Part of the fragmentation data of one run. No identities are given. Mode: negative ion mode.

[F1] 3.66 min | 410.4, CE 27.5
128.0 333; 219.2 121; 263.0 622; 264.2 91; 281.1 589; 282.1 101; 329.1 40; 367.1 44; 392.3 1000; 393.3 216

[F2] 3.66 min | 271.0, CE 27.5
226.9 1000

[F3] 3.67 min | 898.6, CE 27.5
785.7 99; 839.7 84; 854.9 96; 861.7 367; 862.5 57; 867.4 49; 868.4 31; 876.6 1000; 877.5 112; 883.6 52

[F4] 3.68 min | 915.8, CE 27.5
897.8 107; 898.6 52; 906.8 1000; 907.7 220

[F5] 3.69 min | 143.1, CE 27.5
99.0 12; 125.0 11; 143.0 1000

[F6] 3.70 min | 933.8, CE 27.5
591.3 69; 681.7 327; 682.5 87; 709.3 121; 710.2 1000; 711.1 177; 767.8 85; 833.6 72; 834.4 86; 924.6 107

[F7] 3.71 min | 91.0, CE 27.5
59.0 46; 61.0 7; 70.9 71; 89.0 30; 91.0 1000

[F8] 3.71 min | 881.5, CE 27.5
708.7 106; 792.9 281; 817.6 111; 821.8 1000; 826.0 205; 826.7 340; 843.4 165; 848.2 939; 848.8 254; 867.9 78

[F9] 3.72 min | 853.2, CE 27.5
708.5 116; 764.4 107; 775.6 147; 793.2 123; 797.9 189; 815.0 195; 815.9 41; 819.1 74; 819.8 1000; 841.0 44

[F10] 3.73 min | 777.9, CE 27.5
717.0 121; 718.0 40; 726.2 67; 757.8 191; 758.5 44; 762.1 1000; 763.1 42; 764.0 57; 766.6 57

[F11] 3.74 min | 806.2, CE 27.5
786.4 148; 790.7 1000; 795.1 42

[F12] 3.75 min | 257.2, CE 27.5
195.2 483; 196.1 57; 239.2 1000; 240.2 134

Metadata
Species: Rattus norvegicus
Mass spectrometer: Thermo Q Exactive Orbitrap
Preparation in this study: Brain hemisphere flash frozen in liquid nitrogen; reversed phase ACE Excel 2 C18-PFP column (100 x 2.1 mm, 2 um); Thermo Q Exactive Orbitrap, positive and negative modes.
Study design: Study of cerebral metabolite pools in rat brain after acute cocaine injection and after withdrawal following repeated cocaine, compared with controls.
Method: negative mode, reversed phase C18-PFP
Material: brain tissue
Run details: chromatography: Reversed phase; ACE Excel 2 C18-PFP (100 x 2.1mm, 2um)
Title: Cocaine administration and withdrawal
Accession: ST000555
